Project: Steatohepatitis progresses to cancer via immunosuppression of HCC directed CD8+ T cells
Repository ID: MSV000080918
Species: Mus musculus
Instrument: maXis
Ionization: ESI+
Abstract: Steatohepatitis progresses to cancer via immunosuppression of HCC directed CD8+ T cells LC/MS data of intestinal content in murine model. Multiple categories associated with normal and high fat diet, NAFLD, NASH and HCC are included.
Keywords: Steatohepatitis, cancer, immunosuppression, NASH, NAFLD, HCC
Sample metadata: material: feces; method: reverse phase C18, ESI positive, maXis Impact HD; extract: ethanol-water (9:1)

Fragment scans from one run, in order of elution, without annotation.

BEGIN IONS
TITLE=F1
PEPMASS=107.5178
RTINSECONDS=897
79.024 43
86.007 100
87.005 57
88.930 19
88.954 24
93.013 13
96.952 27
99.013 30
104.017 22
104.034 26
END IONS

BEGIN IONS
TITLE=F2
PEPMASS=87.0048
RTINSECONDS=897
77.999 5
79.882 1
82.998 1
84.960 9
87.005 100
END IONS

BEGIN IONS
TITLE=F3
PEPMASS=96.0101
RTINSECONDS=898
77.004 2
77.999 4
81.937 1
85.005 2
86.007 32
87.005 100
87.068 2
87.112 2
90.948 14
94.010 3
94.064 1
96.010 66
END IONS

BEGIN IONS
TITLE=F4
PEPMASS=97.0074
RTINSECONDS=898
77.003 1
78.000 5
81.939 1
86.007 11
87.005 100
88.954 1
89.943 1
90.948 15
95.013 5
97.009 2
END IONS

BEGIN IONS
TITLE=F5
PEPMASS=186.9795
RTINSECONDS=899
74.953 13
84.959 20
98.975 18
116.972 59
117.980 100
118.970 10
119.974 42
126.964 18
131.974 9
134.963 10
135.991 12
161.970 25
163.939 11
163.965 11
END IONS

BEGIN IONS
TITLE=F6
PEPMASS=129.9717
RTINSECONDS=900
79.020 6
88.952 20
90.948 100
100.942 11
102.953 8
106.961 7
108.955 11
111.968 12
113.965 72
114.143 6
114.971 7
116.970 10
117.980 14
125.940 7
END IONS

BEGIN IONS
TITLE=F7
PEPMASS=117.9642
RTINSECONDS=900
74.937 29
76.932 20
87.008 31
89.966 19
90.948 82
92.947 25
94.013 74
94.944 43
96.011 26
97.970 20
99.942 39
103.015 24
113.963 100
114.967 21
END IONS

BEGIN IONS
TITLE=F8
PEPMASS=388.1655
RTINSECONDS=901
114.054 39
143.063 39
145.074 29
160.045 100
161.094 56
163.113 35
175.087 26
201.064 25
241.093 25
261.121 25
295.146 24
339.954 28
359.136 58
361.148 25
END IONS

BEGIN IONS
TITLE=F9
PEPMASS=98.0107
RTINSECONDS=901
77.999 6
81.937 1
86.008 8
87.005 100
88.005 2
88.953 2
90.949 16
95.012 4
96.010 76
98.014 2
END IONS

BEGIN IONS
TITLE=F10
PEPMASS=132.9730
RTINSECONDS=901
86.098 21
88.957 4
90.948 100
91.949 6
99.005 5
100.945 13
106.015 7
108.960 30
113.964 88
115.964 13
116.976 4
121.967 5
122.021 8
130.976 5
END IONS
